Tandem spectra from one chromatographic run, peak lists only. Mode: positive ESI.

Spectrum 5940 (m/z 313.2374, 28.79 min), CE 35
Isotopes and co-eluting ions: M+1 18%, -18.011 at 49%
m=109.145 i=3, m=114.142 i=9, m=177.161 i=5, m=179.074 i=7, m=183.038 i=5, m=204.092 i=15, m=205.085 i=13, m=206.093 i=21, m=207.091 i=18, m=210.034 i=7, m=225.086 i=3, m=238.943 i=8, m=243.222 i=9, m=244.904 i=6, m=247.005 i=91, m=248.154 i=27, m=249.114 i=58, m=250.039 i=8, m=257.135 i=4, m=267.124 i=3, m=270.114 i=11, m=270.937 i=31, m=271.785 i=10, m=281.057 i=3, m=284.098 i=14, m=285.028 i=100, m=285.906 i=34, m=295.212 i=88.

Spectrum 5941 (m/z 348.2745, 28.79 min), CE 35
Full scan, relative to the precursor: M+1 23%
m=155.085 i=28, m=173.058 i=100, m=212.976 i=7, m=277.122 i=3, m=295.152 i=46, m=312.301 i=5, m=313.035 i=37, m=330.079 i=5, m=331.229 i=2.

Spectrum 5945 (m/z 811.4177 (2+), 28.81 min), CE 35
m=308.175 i=3, m=666.277 i=13, m=666.961 i=4, m=680.235 i=53, m=680.952 i=17, m=722.984 i=13, m=727.696 i=3, m=728.431 i=3, m=736.772 i=100, m=737.468 i=33, m=788.386 i=18, m=789.091 i=7, m=793.217 i=3, m=794.008 i=9, m=802.100 i=5, m=994.395 i=4, m=995.432 i=4, m=1065.493 i=4, m=1066.471 i=7, m=1067.469 i=3, m=1164.502 i=8, m=1165.552 i=21, m=1166.510 i=4, m=1221.480 i=4, m=1222.578 i=11, m=1223.600 i=3.

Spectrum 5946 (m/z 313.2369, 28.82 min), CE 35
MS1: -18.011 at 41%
m=129.157 i=3, m=147.150 i=5, m=177.138 i=7, m=178.032 i=5, m=204.057 i=5, m=205.135 i=14, m=206.110 i=8, m=207.096 i=7, m=209.169 i=8, m=210.198 i=6, m=211.196 i=11, m=212.150 i=4, m=218.893 i=7, m=245.235 i=6, m=246.080 i=5, m=247.019 i=62, m=248.194 i=43, m=249.127 i=23, m=250.209 i=7, m=268.211 i=3, m=270.048 i=5, m=270.909 i=31, m=271.744 i=5, m=277.211 i=9, m=283.935 i=9, m=285.038 i=100, m=285.903 i=14, m=295.177 i=98.

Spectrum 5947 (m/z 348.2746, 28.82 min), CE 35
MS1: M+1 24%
m=109.138 i=3, m=155.122 i=32, m=173.021 i=100, m=190.119 i=3, m=212.932 i=4, m=277.309 i=4, m=295.154 i=44, m=312.299 i=4, m=313.123 i=31, m=330.244 i=10.

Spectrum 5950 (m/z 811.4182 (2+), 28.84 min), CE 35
m=308.188 i=3, m=439.275 i=2, m=665.903 i=5, m=666.584 i=10, m=679.986 i=19, m=680.598 i=40, m=722.863 i=16, m=723.556 i=3, m=727.847 i=4, m=728.661 i=2, m=736.726 i=100, m=737.558 i=28, m=788.473 i=25, m=793.234 i=4, m=794.017 i=8, m=801.788 i=3, m=995.464 i=4, m=1065.486 i=5, m=1066.445 i=6, m=1164.565 i=9, m=1165.514 i=16, m=1166.511 i=6, m=1221.437 i=4, m=1222.473 i=8, m=1223.541 i=3.

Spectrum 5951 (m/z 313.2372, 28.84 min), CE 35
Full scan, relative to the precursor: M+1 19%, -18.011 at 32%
m=178.165 i=4, m=179.044 i=6, m=203.858 i=8, m=204.901 i=19, m=206.081 i=10, m=207.098 i=10, m=209.193 i=7, m=210.059 i=6, m=211.028 i=8, m=212.188 i=5, m=228.043 i=4, m=229.072 i=3, m=239.198 i=4, m=243.109 i=7, m=246.966 i=52, m=248.027 i=32, m=249.109 i=34, m=249.944 i=5, m=267.264 i=3, m=270.005 i=7, m=270.956 i=33, m=271.897 i=10, m=277.337 i=5, m=281.253 i=3, m=283.951 i=13, m=284.976 i=100, m=286.126 i=24, m=295.170 i=66.

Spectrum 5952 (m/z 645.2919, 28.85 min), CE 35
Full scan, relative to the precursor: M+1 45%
m=448.249 i=3, m=490.191 i=6, m=492.175 i=3, m=522.101 i=8, m=595.294 i=4, m=613.147 i=100.

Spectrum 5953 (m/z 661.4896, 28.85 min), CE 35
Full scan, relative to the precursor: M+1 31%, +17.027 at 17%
m=325.217 i=7, m=356.991 i=7, m=359.052 i=3, m=464.152 i=6, m=494.159 i=8, m=496.239 i=5, m=508.300 i=25, m=522.290 i=5, m=524.158 i=2, m=526.078 i=5, m=611.030 i=10, m=629.301 i=100, m=642.658 i=2, m=643.309 i=29, m=644.504 i=2.

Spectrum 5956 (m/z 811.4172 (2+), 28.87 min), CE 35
m=308.133 i=4, m=657.786 i=2, m=666.294 i=18, m=671.541 i=2, m=680.325 i=53, m=681.434 i=5, m=722.845 i=13, m=723.508 i=5, m=728.030 i=4, m=736.837 i=100, m=737.693 i=21, m=788.444 i=22, m=789.410 i=2, m=793.353 i=7, m=794.115 i=6, m=802.484 i=3, m=994.498 i=3, m=995.512 i=4, m=1065.495 i=4, m=1066.507 i=8, m=1067.527 i=2, m=1164.491 i=9, m=1165.555 i=17, m=1166.549 i=6, m=1222.348 i=12, m=1223.537 i=3.

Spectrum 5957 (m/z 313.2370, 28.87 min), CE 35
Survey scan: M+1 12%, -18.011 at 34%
m=114.140 i=5, m=147.073 i=8, m=170.887 i=4, m=177.100 i=3, m=182.162 i=3, m=205.071 i=14, m=205.922 i=8, m=206.938 i=8, m=211.129 i=7, m=212.144 i=6, m=230.157 i=4, m=243.135 i=5, m=246.020 i=13, m=247.077 i=48, m=248.191 i=37, m=249.075 i=37, m=250.007 i=9, m=257.320 i=5, m=269.288 i=7, m=270.215 i=10, m=270.984 i=32, m=272.009 i=9, m=280.099 i=3, m=284.357 i=21, m=285.028 i=100, m=286.053 i=27, m=295.114 i=76, m=311.706 i=3.

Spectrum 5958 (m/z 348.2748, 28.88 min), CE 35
m=155.162 i=35, m=172.088 i=3, m=173.027 i=100, m=190.049 i=3, m=213.003 i=4, m=266.171 i=3, m=277.186 i=3, m=295.172 i=39, m=311.820 i=4, m=313.021 i=35, m=330.245 i=6, m=331.041 i=2.

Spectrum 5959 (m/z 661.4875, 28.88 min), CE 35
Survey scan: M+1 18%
m=299.297 i=4, m=325.181 i=5, m=356.980 i=9, m=372.663 i=3, m=464.343 i=4, m=476.134 i=2, m=490.330 i=3, m=494.210 i=9, m=496.111 i=9, m=508.238 i=23, m=515.532 i=2, m=522.287 i=6, m=525.998 i=5, m=538.260 i=5, m=585.070 i=4, m=611.266 i=11, m=617.414 i=2, m=629.198 i=100, m=643.144 i=30.

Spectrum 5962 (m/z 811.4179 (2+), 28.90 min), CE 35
m=308.328 i=2, m=538.149 i=2, m=665.847 i=5, m=666.502 i=11, m=680.385 i=60, m=681.464 i=2, m=723.007 i=18, m=727.791 i=3, m=728.473 i=4, m=736.780 i=100, m=737.478 i=31, m=788.530 i=27, m=793.306 i=7, m=794.112 i=9, m=801.784 i=2, m=802.440 i=2, m=994.520 i=2, m=995.548 i=4, m=1065.443 i=5, m=1066.496 i=12, m=1164.561 i=9, m=1165.545 i=16, m=1166.500 i=5, m=1221.551 i=4, m=1222.526 i=9, m=1223.548 i=3.

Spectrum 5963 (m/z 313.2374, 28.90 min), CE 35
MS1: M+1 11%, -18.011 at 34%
m=171.152 i=3, m=175.984 i=3, m=178.096 i=6, m=180.134 i=4, m=181.187 i=7, m=192.085 i=3, m=204.124 i=11, m=205.087 i=12, m=206.105 i=9, m=207.120 i=9, m=211.074 i=6, m=219.098 i=4, m=228.043 i=4, m=232.214 i=3, m=245.053 i=3, m=246.136 i=4, m=247.087 i=40, m=248.099 i=37, m=249.090 i=40, m=266.303 i=4, m=271.117 i=44, m=272.063 i=5, m=277.123 i=9, m=281.154 i=8, m=284.979 i=96, m=285.936 i=26, m=287.036 i=4, m=295.261 i=100.

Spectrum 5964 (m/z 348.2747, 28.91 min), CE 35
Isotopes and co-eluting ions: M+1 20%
m=155.086 i=33, m=173.063 i=100, m=190.143 i=2, m=212.883 i=6, m=277.183 i=2, m=295.263 i=40, m=311.698 i=5, m=312.954 i=28, m=330.153 i=10, m=338.971 i=3.

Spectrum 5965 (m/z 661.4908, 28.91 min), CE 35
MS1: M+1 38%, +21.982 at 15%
m=204.210 i=4, m=269.183 i=2, m=325.170 i=11, m=339.142 i=2, m=356.869 i=7, m=361.283 i=4, m=369.284 i=2, m=388.990 i=2, m=448.038 i=3, m=492.092 i=2, m=494.252 i=6, m=496.055 i=8, m=508.264 i=26, m=522.465 i=5, m=524.347 i=3, m=526.237 i=4, m=557.265 i=4, m=580.707 i=4, m=585.122 i=4, m=593.263 i=3, m=611.143 i=7, m=629.190 i=100, m=643.221 i=38, m=644.388 i=3.

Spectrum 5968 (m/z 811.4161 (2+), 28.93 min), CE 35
m=308.272 i=3, m=666.216 i=16, m=667.051 i=5, m=680.240 i=49, m=680.991 i=16, m=722.736 i=14, m=723.414 i=5, m=728.046 i=7, m=736.782 i=100, m=737.469 i=39, m=788.276 i=13, m=788.956 i=13, m=793.716 i=10, m=794.417 i=3, m=802.109 i=5, m=994.440 i=3, m=995.427 i=4, m=1065.373 i=4, m=1066.445 i=8, m=1164.490 i=11, m=1165.490 i=19, m=1166.602 i=7, m=1221.480 i=4, m=1222.550 i=9, m=1223.569 i=2.

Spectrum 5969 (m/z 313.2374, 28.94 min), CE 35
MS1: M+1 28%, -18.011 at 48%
m=178.074 i=10, m=179.005 i=5, m=183.042 i=6, m=194.207 i=5, m=204.051 i=6, m=205.097 i=13, m=206.072 i=17, m=206.984 i=7, m=210.030 i=7, m=211.211 i=6, m=212.020 i=5, m=219.002 i=6, m=221.084 i=4, m=246.013 i=4, m=247.057 i=47, m=248.116 i=24, m=249.086 i=33, m=252.983 i=10, m=257.203 i=4, m=267.093 i=5, m=269.903 i=9, m=271.013 i=23, m=271.801 i=5, m=283.068 i=4, m=284.182 i=25, m=285.053 i=100, m=286.068 i=15, m=295.234 i=66.

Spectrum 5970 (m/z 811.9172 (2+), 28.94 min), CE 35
m=308.246 i=2, m=666.243 i=9, m=666.983 i=11, m=680.168 i=33, m=680.954 i=45, m=682.045 i=3, m=723.282 i=14, m=724.098 i=4, m=728.108 i=4, m=728.808 i=4, m=736.763 i=35, m=737.514 i=100, m=788.778 i=25, m=789.476 i=7, m=793.787 i=4, m=794.514 i=9, m=802.556 i=6, m=995.474 i=3, m=996.590 i=2, m=1066.396 i=6, m=1067.443 i=5, m=1164.555 i=6, m=1165.572 i=12, m=1166.502 i=15, m=1167.498 i=3, m=1221.583 i=3, m=1222.550 i=3, m=1223.548 i=9.

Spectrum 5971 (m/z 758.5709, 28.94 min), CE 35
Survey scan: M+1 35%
m=217.089 i=24, m=269.065 i=17, m=281.168 i=100, m=306.257 i=9, m=410.247 i=11, m=422.197 i=7, m=465.226 i=5, m=472.662 i=9, m=478.522 i=95, m=496.367 i=50, m=502.352 i=48, m=503.068 i=17, m=575.419 i=22, m=592.500 i=15, m=662.519 i=51, m=709.950 i=20, m=723.944 i=24, m=743.508 i=81.

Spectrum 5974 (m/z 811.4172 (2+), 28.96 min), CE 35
m=666.214 i=10, m=666.972 i=4, m=680.372 i=49, m=681.450 i=3, m=722.859 i=15, m=728.064 i=7, m=736.913 i=100, m=737.867 i=5, m=788.464 i=20, m=793.594 i=9, m=794.514 i=2, m=802.038 i=3, m=994.282 i=2, m=995.454 i=2, m=1065.435 i=4, m=1066.445 i=7, m=1164.522 i=7, m=1165.554 i=14, m=1166.562 i=5, m=1221.590 i=2, m=1222.538 i=8.

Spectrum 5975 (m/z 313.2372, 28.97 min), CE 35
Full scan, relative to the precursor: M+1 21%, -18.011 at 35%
m=165.125 i=4, m=176.953 i=5, m=183.080 i=5, m=205.203 i=12, m=206.011 i=15, m=206.883 i=5, m=209.168 i=4, m=223.245 i=5, m=236.208 i=4, m=238.991 i=4, m=242.262 i=6, m=243.161 i=8, m=247.006 i=67, m=248.093 i=26, m=249.088 i=33, m=250.033 i=6, m=255.254 i=3, m=259.045 i=3, m=264.254 i=3, m=267.204 i=5, m=269.883 i=9, m=271.043 i=25, m=272.118 i=8, m=284.241 i=9, m=285.103 i=100, m=286.081 i=20, m=295.240 i=60, m=304.366 i=4.

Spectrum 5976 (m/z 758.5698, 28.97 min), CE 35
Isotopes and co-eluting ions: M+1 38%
m=265.031 i=10, m=267.061 i=6, m=281.216 i=3, m=341.183 i=13, m=355.168 i=5, m=414.974 i=9, m=428.978 i=6, m=447.936 i=8, m=474.421 i=9, m=496.334 i=100, m=502.477 i=95, m=505.083 i=6, m=520.069 i=19, m=571.608 i=21, m=573.695 i=4, m=574.538 i=10, m=575.696 i=10, m=582.125 i=10, m=611.166 i=8, m=616.349 i=17, m=638.437 i=7, m=648.021 i=22, m=660.928 i=6, m=697.672 i=43, m=731.096 i=7, m=740.423 i=33, m=741.476 i=14, m=749.725 i=4.

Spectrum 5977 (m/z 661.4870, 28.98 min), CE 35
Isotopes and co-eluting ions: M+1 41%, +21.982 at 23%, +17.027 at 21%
m=231.264 i=4, m=267.076 i=6, m=339.063 i=17, m=369.284 i=17, m=389.254 i=23, m=403.367 i=9, m=406.917 i=4, m=436.344 i=8, m=449.295 i=4, m=453.152 i=8, m=464.323 i=10, m=466.437 i=5, m=493.956 i=7, m=496.144 i=7, m=522.335 i=5, m=524.026 i=12, m=525.425 i=5, m=543.516 i=12, m=580.800 i=14, m=585.169 i=4, m=611.266 i=14, m=625.662 i=6, m=627.936 i=14, m=629.243 i=100, m=633.161 i=21, m=636.683 i=19, m=642.952 i=76, m=644.409 i=4.

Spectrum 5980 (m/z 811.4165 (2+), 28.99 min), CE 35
m=308.229 i=2, m=456.274 i=2, m=538.143 i=2, m=666.200 i=14, m=667.045 i=3, m=680.369 i=65, m=681.358 i=4, m=722.941 i=21, m=727.772 i=3, m=728.570 i=6, m=736.809 i=100, m=737.479 i=36, m=788.512 i=27, m=793.675 i=13, m=802.236 i=5, m=995.428 i=4, m=1065.465 i=5, m=1066.523 i=8, m=1067.391 i=2, m=1164.504 i=9, m=1165.526 i=24, m=1166.546 i=5, m=1221.540 i=4, m=1222.538 i=10, m=1223.528 i=3.

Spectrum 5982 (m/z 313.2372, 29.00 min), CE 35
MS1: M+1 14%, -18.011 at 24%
m=109.058 i=5, m=176.935 i=5, m=179.071 i=5, m=203.811 i=6, m=205.136 i=10, m=205.887 i=5, m=207.040 i=7, m=210.231 i=8, m=211.080 i=10, m=212.986 i=5, m=219.238 i=5, m=247.094 i=54, m=248.111 i=40, m=249.138 i=26, m=259.077 i=5, m=264.183 i=8, m=267.225 i=8, m=270.061 i=11, m=271.065 i=40, m=272.033 i=11, m=277.255 i=9, m=284.092 i=9, m=285.014 i=100, m=286.060 i=34, m=291.121 i=6, m=295.199 i=93, m=296.217 i=14, m=303.767 i=4.

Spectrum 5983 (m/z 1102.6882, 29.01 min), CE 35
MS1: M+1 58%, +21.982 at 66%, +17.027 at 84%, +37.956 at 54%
m=339.182 i=6, m=340.183 i=8, m=357.405 i=9, m=485.416 i=13, m=486.284 i=27, m=487.300 i=7, m=505.244 i=4, m=535.852 i=4, m=599.361 i=3, m=607.294 i=7, m=608.355 i=12, m=632.343 i=4, m=633.090 i=4, m=638.175 i=4, m=647.301 i=24, m=648.298 i=24, m=665.245 i=70, m=666.257 i=100, m=745.020 i=4, m=746.161 i=9, m=835.385 i=5, m=891.401 i=5, m=892.555 i=11, m=971.427 i=5, m=988.917 i=3, m=989.520 i=8, m=1044.398 i=20, m=1084.558 i=46.

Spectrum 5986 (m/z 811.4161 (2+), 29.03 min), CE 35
m=308.294 i=3, m=456.179 i=2, m=666.232 i=19, m=667.023 i=5, m=671.983 i=2, m=680.254 i=58, m=681.048 i=12, m=722.797 i=13, m=723.501 i=6, m=728.474 i=4, m=736.761 i=100, m=737.491 i=38, m=788.288 i=19, m=789.036 i=9, m=793.669 i=15, m=794.570 i=3, m=802.093 i=6, m=994.363 i=3, m=995.494 i=4, m=1065.491 i=5, m=1066.509 i=7, m=1067.542 i=3, m=1164.465 i=9, m=1165.435 i=20, m=1166.459 i=7, m=1221.578 i=4, m=1222.542 i=9, m=1223.563 i=4.

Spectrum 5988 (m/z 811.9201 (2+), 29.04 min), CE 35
m=308.276 i=4, m=666.084 i=7, m=666.854 i=10, m=667.626 i=2, m=680.171 i=23, m=680.931 i=48, m=682.073 i=3, m=723.249 i=15, m=724.032 i=6, m=727.807 i=2, m=728.548 i=6, m=736.613 i=32, m=737.363 i=100, m=738.044 i=23, m=788.933 i=29, m=794.254 i=16, m=802.679 i=6, m=995.427 i=4, m=1065.400 i=3, m=1066.466 i=5, m=1067.431 i=5, m=1164.541 i=7, m=1165.518 i=12, m=1166.518 i=18, m=1167.464 i=4, m=1221.455 i=2, m=1222.743 i=6, m=1223.553 i=6.

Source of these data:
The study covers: Solanum lycopersicum, Solanum peruvianum, Solanum pennellii, Solanum galapagense
Instrument: LTQ-FT (Thermo Fisher Scientific)
Sample: tissue: fruit; organism: Solanum galapagense; cultivar: LA1408
Project: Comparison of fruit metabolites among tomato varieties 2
